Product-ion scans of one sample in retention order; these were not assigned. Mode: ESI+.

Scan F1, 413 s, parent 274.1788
274.179[999]
183.077[998]
161.064[388]
251.079[206]
189.046[165]
233.070[85]
270.921[63]
231.052[60]
208.067[47]
242.089[44]
259.082[41]
109.104[36]
252.082[33]
234.806[21]

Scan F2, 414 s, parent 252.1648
161.064[999]
252.168[775]
207.054[186]
207.124[118]
241.947[100]
216.927[96]
198.933[95]
230.159[92]
228.963[91]
209.051[82]
227.965[80]
232.935[79]
203.910[66]
181.035[64]
233.063[57]
212.996[48]
248.939[46]
240.080[37]
210.919[33]
156.956[29]
234.979[21]

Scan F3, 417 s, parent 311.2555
311.256[999]
303.182[56]
207.054[51]
191.074[48]
255.238[46]
269.920[36]
247.854[33]
257.147[33]
181.157[28]
269.103[26]
251.084[24]
309.178[23]
211.050[22]
283.261[15]
295.890[12]
275.204[5]

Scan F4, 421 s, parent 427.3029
427.304[999]
347.316[433]
166.055[134]
133.088[129]
338.867[128]
275.848[116]
380.824[114]
382.832[107]
309.290[92]
368.871[90]
420.257[89]
342.890[88]
278.865[83]
350.805[83]
163.143[73]
387.268[72]
285.267[71]
336.870[64]
307.186[61]
360.825[39]
353.257[35]
343.198[33]

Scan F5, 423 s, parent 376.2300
376.225[999]
301.183[902]
232.063[779]
308.910[765]
283.258[730]
367.025[682]
182.069[627]
133.096[558]
323.710[558]
175.035[496]
374.309[365]
341.775[138]

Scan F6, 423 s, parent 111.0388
79.017[999]
97.029[717]
88.025[403]
87.003[239]
87.991[191]
102.029[65]
96.934[48]

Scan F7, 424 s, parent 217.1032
217.105[999]
156.961[114]
111.116[106]
172.018[100]

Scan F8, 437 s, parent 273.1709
154.054[999]
273.172[890]
132.044[397]
260.166[268]
263.075[257]
251.157[241]
124.122[208]
185.135[202]
269.023[179]
121.103[175]
218.054[171]
237.068[148]
193.039[140]
95.084[139]
195.210[133]
264.086[133]
181.042[129]
231.124[128]
128.985[124]
176.037[111]
219.048[111]
271.280[93]

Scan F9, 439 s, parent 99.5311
88.023[999]
79.020[442]
97.029[321]
87.002[271]
90.022[216]

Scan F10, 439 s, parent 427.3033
427.304[999]
425.282[113]
251.928[92]
409.860[90]
262.918[88]
403.034[86]
380.152[82]
301.154[81]
379.836[75]
317.192[73]
353.260[65]
285.870[63]
411.351[59]
359.184[57]
269.108[53]
293.898[51]
288.928[50]
380.920[44]
348.336[43]
351.105[41]
361.842[40]
372.879[26]

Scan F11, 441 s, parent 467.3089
446.853[999]
467.302[876]
464.305[546]
286.859[532]
151.095[512]
360.867[482]
425.845[453]
375.812[409]
411.827[384]
325.275[374]
350.185[364]
352.873[364]
454.253[364]
177.113[340]
231.041[325]
359.203[320]
308.366[315]
379.176[315]
391.441[271]
429.837[256]
436.257[202]
465.197[187]

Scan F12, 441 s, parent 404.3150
404.314[999]
196.135[269]
263.118[128]
139.083[109]
171.134[89]
109.065[78]
293.186[75]
386.253[73]
336.257[66]
203.177[64]
266.171[61]
386.309[52]
273.103[45]
197.228[38]
292.178[37]
303.226[37]
371.926[36]
389.158[35]

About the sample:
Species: Homo sapiens
MS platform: maXis
Clinical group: healthy
Material: facial skin swab
Extract: ethanol-water 1:1
Method: C18 reverse phase, ESI positive, maXis
Project: Shiseido skin samples
